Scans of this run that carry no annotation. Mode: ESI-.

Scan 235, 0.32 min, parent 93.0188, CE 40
#M/Z Abund
65.0396 279
73.0115 405
74.9908 999
76.9876 690

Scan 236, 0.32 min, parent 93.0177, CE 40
#M/Z Abund
65.0396 280
73.0114 438
74.9907 999
76.9876 641

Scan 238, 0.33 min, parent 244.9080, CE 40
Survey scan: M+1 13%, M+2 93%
#M/Z Abund
53.5878 27
61.2253 30
82.5391 31
99.0812 34
117.2018 28
127.0781 36
175.2568 33
232.3283 35
244.9083 999

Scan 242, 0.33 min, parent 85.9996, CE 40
#M/Z Abund
72.9588 64
85.9996 999

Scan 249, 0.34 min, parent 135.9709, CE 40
#M/Z Abund
80.9652 19
108.0217 20
109.9419 999
135.9708 172

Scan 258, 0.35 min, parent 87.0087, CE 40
#M/Z Abund
78.9588 999
87.0086 907

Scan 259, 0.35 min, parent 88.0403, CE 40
#M/Z Abund
72.1425 164
86.4100 154
88.0405 999

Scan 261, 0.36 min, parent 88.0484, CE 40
#M/Z Abund
74.1548 110
88.0484 999

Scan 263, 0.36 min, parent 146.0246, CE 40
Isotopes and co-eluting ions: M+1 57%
#M/Z Abund
50.6909 26
73.8592 29
102.0560 29
118.0294 32
146.0246 999

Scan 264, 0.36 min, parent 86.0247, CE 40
#M/Z Abund
58.0296 433
86.0246 999

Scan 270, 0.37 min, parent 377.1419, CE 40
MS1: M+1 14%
#M/Z Abund
55.0115 32
79.9574 194
86.0456 41
166.0544 999
195.0452 38

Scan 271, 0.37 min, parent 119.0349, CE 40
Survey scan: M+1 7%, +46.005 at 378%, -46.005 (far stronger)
#M/Z Abund
71.0138 194
73.0294 380
119.0348 999

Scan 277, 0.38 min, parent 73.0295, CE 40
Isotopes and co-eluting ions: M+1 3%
#M/Z Abund
71.0136 13
73.0294 999

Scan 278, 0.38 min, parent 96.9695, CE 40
#M/Z Abund
76.9702 12
78.9590 999
78.9665 129
96.9696 194

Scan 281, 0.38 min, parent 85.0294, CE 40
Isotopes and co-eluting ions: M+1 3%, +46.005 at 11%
#M/Z Abund
71.7114 32
85.0294 999

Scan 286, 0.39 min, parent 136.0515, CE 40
#M/Z Abund
80.9651 10
108.0220 12
109.9419 999
110.9454 12
136.0506 10

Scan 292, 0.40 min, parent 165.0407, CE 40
#M/Z Abund
74.9907 85
79.9573 745
80.9652 50
91.0221 34
93.0012 36
93.0344 21
121.0294 261
149.0094 999
150.0108 15
150.0324 24
165.0410 239

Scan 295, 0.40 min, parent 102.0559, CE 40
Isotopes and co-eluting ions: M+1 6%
#M/Z Abund
61.9881 68
73.0294 495
102.0558 999

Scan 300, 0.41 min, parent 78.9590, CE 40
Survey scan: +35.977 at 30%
#M/Z Abund
78.9189 57
78.9590 999

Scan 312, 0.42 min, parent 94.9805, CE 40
#M/Z Abund
63.1382 11
76.9701 19
77.9696 999
78.9590 119
89.7806 12
91.7948 11

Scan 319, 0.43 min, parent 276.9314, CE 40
#M/Z Abund
214.9145 272
240.9098 267
258.9212 481
276.9317 999

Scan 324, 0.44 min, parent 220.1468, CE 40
#M/Z Abund
54.0567 10
55.0444 12
127.8303 10
134.0690 11
148.0529 56
167.0222 10
182.9610 9
205.1234 280
220.1470 999

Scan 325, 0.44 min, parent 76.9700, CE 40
#M/Z Abund
59.9671 22
59.9851 48
61.9639 10
76.9700 999

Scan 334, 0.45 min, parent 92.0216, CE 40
#M/Z Abund
59.9669 57
60.9666 62
65.0144 97
73.0112 26
74.9908 287
75.9902 999
76.9874 22
92.0213 128

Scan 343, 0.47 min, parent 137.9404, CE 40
#M/Z Abund
91.0188 27
92.0268 28
108.0216 999
111.9374 382
137.9406 193

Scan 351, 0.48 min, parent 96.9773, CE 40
#M/Z Abund
78.9590 999
96.9772 52

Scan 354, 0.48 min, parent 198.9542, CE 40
#M/Z Abund
92.9964 46
111.0811 53
128.9970 101
132.1104 59
135.0452 77
137.0970 75
155.1080 56
180.9435 138
198.9545 999

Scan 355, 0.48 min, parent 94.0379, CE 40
#M/Z Abund
66.0348 83
72.9563 12
74.0110 17
75.9903 22
76.9700 551
94.0378 999

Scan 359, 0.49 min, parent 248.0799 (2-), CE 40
#M/Z Abund
79.9573 42
173.9739 32
184.0018 885
184.5046 168
184.9921 35
232.3564 50
234.3373 35
240.5216 36
248.0802 999

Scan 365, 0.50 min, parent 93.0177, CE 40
#M/Z Abund
65.0395 410
73.0114 466
74.9907 999
76.9875 656

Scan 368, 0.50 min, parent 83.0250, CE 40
#M/Z Abund
55.0184 40
83.0250 999

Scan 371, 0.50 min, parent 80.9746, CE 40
#M/Z Abund
62.9639 53
78.0513 14
78.9590 970
80.9746 999

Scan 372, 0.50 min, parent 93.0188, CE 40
#M/Z Abund
65.0396 274
73.0115 419
74.9907 999
76.9876 654

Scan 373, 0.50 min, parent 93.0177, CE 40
#M/Z Abund
65.0395 340
73.0115 516
74.9907 999
76.9877 703

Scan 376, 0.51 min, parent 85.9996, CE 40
#M/Z Abund
58.0294 50
85.9996 999

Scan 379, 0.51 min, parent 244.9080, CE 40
#M/Z Abund
74.7986 30
83.7651 29
93.6488 26
132.2059 30
138.3825 27
210.9695 31
244.9080 999

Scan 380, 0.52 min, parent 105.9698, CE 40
#M/Z Abund
64.0190 159
65.0144 288
75.9775 30
78.9590 999
105.9701 45

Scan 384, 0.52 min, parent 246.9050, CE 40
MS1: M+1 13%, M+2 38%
#M/Z Abund
118.0402 29
163.1316 33
179.1471 36
229.9345 60
246.9052 999

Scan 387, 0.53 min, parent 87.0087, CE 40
#M/Z Abund
78.9590 990
87.0087 999

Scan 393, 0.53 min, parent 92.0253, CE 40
#M/Z Abund
59.9671 71
60.9666 52
65.0144 65
66.0266 21
74.9907 299
75.9902 999
75.9943 147
92.0213 94
92.0265 57

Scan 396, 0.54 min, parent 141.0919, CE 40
#M/Z Abund
51.6470 102
141.0920 999

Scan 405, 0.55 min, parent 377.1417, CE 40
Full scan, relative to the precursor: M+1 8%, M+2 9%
#M/Z Abund
79.9574 200
79.9619 33
116.9282 85
134.0632 41
166.0542 999
201.9467 34
354.0119 32

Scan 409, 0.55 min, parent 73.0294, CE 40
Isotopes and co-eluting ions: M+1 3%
#M/Z Abund
72.9928 10
73.0294 999

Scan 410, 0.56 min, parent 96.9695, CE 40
#M/Z Abund
78.9590 999
78.9669 136
96.9696 198

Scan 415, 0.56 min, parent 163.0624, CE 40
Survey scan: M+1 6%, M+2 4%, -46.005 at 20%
#M/Z Abund
73.0115 93
78.9587 62
80.9225 65
89.0426 186
91.0188 59
107.9892 56
115.0627 54
119.0493 103
131.9068 67
135.0815 71
135.9452 137
145.8906 99
147.0302 94
148.0523 102
163.0614 999

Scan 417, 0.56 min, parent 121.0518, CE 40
#M/Z Abund
63.0403 30
77.0396 96
93.0344 999
121.0511 69

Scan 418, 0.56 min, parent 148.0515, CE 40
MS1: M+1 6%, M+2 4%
#M/Z Abund
113.4530 986
137.6360 999

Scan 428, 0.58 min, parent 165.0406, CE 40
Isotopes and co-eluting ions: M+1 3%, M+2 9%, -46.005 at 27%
#M/Z Abund
74.9906 84
79.9572 549
80.9649 32
82.0409 10
91.0221 38
93.0010 23
121.0293 246
123.0560 11
149.0093 999
150.0317 16
165.0410 204

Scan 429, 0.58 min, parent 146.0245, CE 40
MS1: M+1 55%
#M/Z Abund
57.1271 32
61.5823 26
61.7157 24
70.3577 23
74.0242 28
98.1480 26
114.2005 30
146.0246 999

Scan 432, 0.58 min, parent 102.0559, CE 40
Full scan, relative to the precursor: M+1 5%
#M/Z Abund
56.7750 63
73.0293 498
73.3934 55
73.5693 63
78.5947 62
91.7362 55
102.0558 999

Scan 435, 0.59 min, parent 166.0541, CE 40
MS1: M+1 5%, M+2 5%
#M/Z Abund
68.9956 999
79.9572 297
80.9567 46
80.9652 11
83.0136 22
151.0057 42

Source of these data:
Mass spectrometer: Thermo Q Exactive HF-X Orbitrap
Method: data-dependent MS/MS, negative mode
Run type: pooled QC
Sample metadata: material: Brain; chromatography: HILIC; SeQuant ZIC- pHILIC (150 x 2.1mm,5um)
Study: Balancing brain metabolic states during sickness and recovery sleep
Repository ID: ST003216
